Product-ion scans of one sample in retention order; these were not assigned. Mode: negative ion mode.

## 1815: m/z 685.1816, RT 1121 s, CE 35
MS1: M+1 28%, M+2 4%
"mz","Abund"
"303.0948","9"
"344.2673","6"
"345.1257","6"
"437.2061","4"
"521.2247","13"
"522.2405","17"
"540.3378","7"
"581.3055","17"
"582.2515","18"
"625.3493","4"
"626.2277","25"
"667.1721","60"
"668.1658","100"

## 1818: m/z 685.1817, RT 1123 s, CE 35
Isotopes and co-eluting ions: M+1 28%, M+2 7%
"mz","Abund"
"217.0327","5"
"321.1013","10"
"322.0101","3"
"341.3897","5"
"344.0314","8"
"344.8283","3"
"346.0155","12"
"363.2488","10"
"364.2428","4"
"404.9860","5"
"417.3163","3"
"437.1656","5"
"521.2072","6"
"522.1760","23"
"539.0823","9"
"539.8779","4"
"556.9915","5"
"581.2980","17"
"582.2076","25"
"624.9388","4"
"626.1915","21"
"667.2380","71"
"668.2146","100"

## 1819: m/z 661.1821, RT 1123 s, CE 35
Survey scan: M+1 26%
"mz","Abund"
"362.8552","4"
"394.1575","5"
"430.4890","4"
"436.2101","3"
"453.3214","9"
"454.4266","3"
"471.1884","24"
"472.2441","60"
"496.0295","11"
"513.3127","10"
"514.2621","12"
"526.2376","21"
"568.2484","11"
"570.1133","13"
"584.1575","4"
"586.0922","73"
"588.0834","7"
"602.2910","5"
"611.5923","3"
"618.4152","4"
"619.2481","5"
"620.3780","22"
"629.3054","16"
"630.3297","100"
"632.0998","8"
"643.1472","8"
"644.3212","39"

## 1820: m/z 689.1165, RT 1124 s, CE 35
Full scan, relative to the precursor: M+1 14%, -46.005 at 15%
"mz","Abund"
"227.0599","46"
"242.9366","21"
"287.2866","21"
"345.0303","12"
"347.1614","94"
"469.2119","43"
"527.0739","77"
"543.2797","26"
"592.9326","72"
"599.3614","17"
"628.1152","59"
"642.7499","65"
"669.2549","79"
"670.0517","77"
"671.5297","100"

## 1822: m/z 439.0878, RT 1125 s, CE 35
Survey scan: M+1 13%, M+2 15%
"mz","Abund"
"191.1042","28"
"203.0625","7"
"228.9991","6"
"231.8884","10"
"247.0109","5"
"258.7865","9"
"271.1719","11"
"303.0961","6"
"305.0040","22"
"317.3288","4"
"326.1443","10"
"333.0285","4"
"335.1691","15"
"341.0630","23"
"346.9695","5"
"348.7145","5"
"379.3152","10"
"380.9626","10"
"392.8151","31"
"421.1153","100"

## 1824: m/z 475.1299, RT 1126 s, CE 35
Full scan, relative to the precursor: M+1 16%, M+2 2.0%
"mz","Abund"
"133.0627","28"
"263.0001","9"
"337.4189","20"
"341.3810","22"
"343.2930","8"
"344.9949","20"
"346.1878","12"
"354.8708","15"
"356.8181","14"
"385.2635","100"
"391.1689","11"
"415.1169","18"
"428.9530","20"
"431.4321","19"
"438.8979","35"
"443.0822","19"
"445.1363","25"
"456.9528","50"

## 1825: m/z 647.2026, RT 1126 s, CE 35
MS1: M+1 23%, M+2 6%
"mz","Abund"
"245.1318","4"
"247.1548","6"
"263.1495","4"
"265.1700","32"
"269.2017","6"
"283.3006","11"
"317.3177","5"
"377.3100","6"
"379.0943","43"
"395.3233","4"
"397.1450","22"
"415.1596","41"
"454.2977","12"
"473.1937","4"
"485.0760","12"
"511.0674","4"
"513.1469","4"
"515.2674","9"
"529.2014","5"
"543.2680","3"
"573.3798","6"
"585.6227","3"
"586.6124","16"
"587.2700","100"
"601.1240","3"
"605.2640","87"
"615.1650","45"
"628.9617","8"

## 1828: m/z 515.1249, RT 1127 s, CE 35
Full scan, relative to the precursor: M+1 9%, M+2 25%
"mz","Abund"
"173.0895","7"
"283.0947","3"
"289.1165","6"
"323.0500","3"
"341.2615","100"
"373.2768","4"
"385.2623","10"
"386.0219","13"
"427.0690","3"
"455.2283","7"
"473.1948","7"

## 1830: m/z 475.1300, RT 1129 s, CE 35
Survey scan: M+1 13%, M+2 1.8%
"mz","Abund"
"133.0457","10"
"240.9578","27"
"251.1230","7"
"261.0675","9"
"261.9993","9"
"299.0877","43"
"313.2634","6"
"341.2067","66"
"344.0768","8"
"385.0116","100"
"390.9700","13"
"415.0290","8"
"428.8775","25"
"444.8407","10"
"457.0132","84"

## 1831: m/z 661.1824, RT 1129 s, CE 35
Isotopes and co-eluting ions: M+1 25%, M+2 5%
"mz","Abund"
"393.2563","3"
"411.3105","3"
"453.2667","4"
"471.1991","49"
"495.1310","3"
"513.2544","18"
"567.2802","10"
"585.2745","29"
"601.2095","15"
"619.3603","11"
"629.2162","100"
"643.1249","27"

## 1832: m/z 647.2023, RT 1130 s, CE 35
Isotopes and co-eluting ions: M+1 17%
"mz","Abund"
"220.9377","6"
"244.9540","7"
"265.1644","16"
"283.0804","12"
"304.9698","12"
"310.9069","4"
"379.3972","7"
"397.0221","16"
"411.2471","4"
"415.1934","18"
"437.1256","4"
"455.0940","7"
"467.3101","5"
"493.1942","9"
"499.2476","4"
"511.3069","19"
"513.1351","7"
"528.8637","7"
"529.5076","12"
"555.2837","6"
"558.6309","6"
"573.3693","8"
"586.7606","17"
"587.3859","58"
"602.9509","4"
"605.2680","100"
"615.1123","55"
"629.4321","13"

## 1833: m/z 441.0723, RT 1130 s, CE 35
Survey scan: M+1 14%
"mz","Abund"
"174.8982","10"
"311.0282","16"
"312.2005","8"
"341.2554","12"
"395.0588","100"
"397.1635","3"
"423.1909","4"

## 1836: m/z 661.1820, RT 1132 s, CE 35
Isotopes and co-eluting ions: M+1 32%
"mz","Abund"
"411.1496","5"
"435.2122","3"
"453.2617","7"
"471.2260","66"
"495.3287","4"
"513.2069","15"
"567.2114","17"
"569.2164","5"
"585.2620","45"
"601.2061","15"
"619.2850","11"
"629.1956","100"
"643.2523","26"

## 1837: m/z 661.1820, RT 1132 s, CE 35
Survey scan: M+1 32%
"mz","Abund"
"317.1537","5"
"412.2337","8"
"435.2451","3"
"439.1377","4"
"453.3143","5"
"471.1917","61"
"472.2587","71"
"473.1535","4"
"494.5989","3"
"513.1575","6"
"514.1297","29"
"526.0808","5"
"550.2430","8"
"567.2570","3"
"568.1679","19"
"585.2002","19"
"586.2314","51"
"601.6273","9"
"602.5259","3"
"612.2944","6"
"620.0954","20"
"629.3815","54"
"630.2614","100"
"630.9880","3"
"643.1290","5"
"644.2664","25"

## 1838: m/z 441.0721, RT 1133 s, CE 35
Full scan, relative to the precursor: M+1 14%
"mz","Abund"
"149.1468","6"
"175.1359","6"
"265.1066","4"
"304.8925","9"
"311.8975","4"
"341.1163","17"
"351.3857","6"
"395.1126","100"
"396.7965","16"
"423.3884","5"

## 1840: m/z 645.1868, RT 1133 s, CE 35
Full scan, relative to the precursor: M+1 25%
"mz","Abund"
"321.1521","3"
"381.2067","4"
"435.2327","5"
"453.1825","15"
"495.2169","3"
"513.1635","28"
"567.1930","17"
"585.2626","100"
"603.2692","10"
"613.2292","4"

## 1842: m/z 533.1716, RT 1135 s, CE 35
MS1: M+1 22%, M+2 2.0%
"mz","Abund"
"191.0176","100"

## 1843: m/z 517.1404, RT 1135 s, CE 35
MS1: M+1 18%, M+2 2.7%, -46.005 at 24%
"mz","Abund"
"175.0068","100"
"176.1823","56"
"230.8057","9"
"291.8481","9"
"296.3088","15"
"324.1937","22"
"325.9750","6"
"326.8178","6"
"344.3125","10"
"357.1379","9"
"383.8004","6"
"388.1094","18"
"389.2585","31"
"397.8674","21"
"419.9302","11"
"427.7802","6"
"438.0134","8"
"456.1841","13"
"457.3221","17"
"458.2504","15"
"487.9484","9"
"499.9007","8"

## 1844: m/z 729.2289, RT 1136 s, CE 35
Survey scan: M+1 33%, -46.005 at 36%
"mz","Abund"
"387.1607","100"
"594.6547","14"
"615.3553","8"
"682.9697","54"
"685.2231","18"
"711.1721","18"

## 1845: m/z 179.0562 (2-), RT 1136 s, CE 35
"mz","Abund"
"75.0211","7"
"80.8184","3"
"86.9731","6"
"88.8757","31"
"99.0873","3"
"100.8641","7"
"106.5765","3"
"112.9503","14"
"114.9547","3"
"116.9973","10"
"119.0399","13"
"125.0491","7"
"130.9686","7"
"134.8892","8"
"140.9108","10"
"143.0746","49"
"149.0464","4"
"161.0438","100"

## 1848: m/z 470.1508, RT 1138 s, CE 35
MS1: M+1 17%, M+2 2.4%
"mz","Abund"
"178.9708","4"
"341.2039","100"

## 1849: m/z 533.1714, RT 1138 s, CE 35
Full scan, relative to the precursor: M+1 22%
"mz","Abund"
"191.0989","100"

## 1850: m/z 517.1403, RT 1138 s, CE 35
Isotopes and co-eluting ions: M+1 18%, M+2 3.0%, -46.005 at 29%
"mz","Abund"
"175.0392","91"
"176.1368","80"
"250.1404","8"
"281.9645","28"
"310.9214","12"
"326.1448","6"
"341.9268","14"
"347.2267","23"
"351.2268","16"
"384.3939","10"
"388.8015","26"
"401.9377","20"
"420.2354","100"
"457.9805","11"
"474.0706","15"
"474.7442","15"
"499.9079","23"

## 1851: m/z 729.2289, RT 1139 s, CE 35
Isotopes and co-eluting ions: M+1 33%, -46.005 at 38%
"mz","Abund"
"365.1825","30"
"384.9941","27"
"387.4652","43"
"593.2197","100"
"645.3135","65"
"685.3470","34"
"711.3491","34"

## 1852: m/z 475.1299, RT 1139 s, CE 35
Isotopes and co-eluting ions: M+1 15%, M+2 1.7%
"mz","Abund"
"191.0679","17"
"284.0574","20"
"314.2977","13"
"347.1561","72"
"360.0969","16"
"373.0074","14"
"385.1297","18"
"386.2148","56"
"389.0398","94"
"408.3106","36"
"416.2729","18"
"439.7070","13"
"458.1973","100"

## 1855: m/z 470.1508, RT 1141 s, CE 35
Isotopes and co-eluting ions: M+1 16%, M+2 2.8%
"mz","Abund"
"341.1930","100"

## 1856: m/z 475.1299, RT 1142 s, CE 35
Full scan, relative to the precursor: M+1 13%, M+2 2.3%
"mz","Abund"
"171.1207","25"
"174.1314","11"
"241.0432","10"
"273.2409","8"
"273.9051","11"
"300.0901","6"
"341.0562","11"
"344.2685","9"
"345.1617","5"
"347.0560","100"
"356.0519","6"
"383.9462","6"
"386.1367","26"
"389.3767","19"
"430.1819","17"
"431.8876","12"
"445.7934","5"
"458.1112","38"
"459.1620","12"

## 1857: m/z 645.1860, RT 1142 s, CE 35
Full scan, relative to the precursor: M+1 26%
"mz","Abund"
"453.1258","15"
"471.2733","3"
"513.1955","41"
"567.1551","27"
"584.6707","8"
"585.2938","100"
"603.3356","9"

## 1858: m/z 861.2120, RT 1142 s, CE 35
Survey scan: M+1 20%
"mz","Abund"
"519.3675","100"
"644.2380","38"
"645.3829","37"
"684.8597","44"
"743.1626","30"

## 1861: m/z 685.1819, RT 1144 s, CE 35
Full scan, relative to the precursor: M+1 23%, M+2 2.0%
"mz","Abund"
"303.1060","8"
"345.1395","4"
"363.0524","4"
"521.0342","26"
"539.1349","11"
"581.2109","16"
"625.1846","17"
"667.1347","100"

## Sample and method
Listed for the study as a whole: Petroselinum crispum, blank sample
Acquired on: LTQ-FT (Thermo Fisher Scientific)
Sample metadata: tissue: shoot; organism: Petroselinum crispum; treatment: greenhouse grown, 34S labeled
Project: LC-MS analysis of parsley
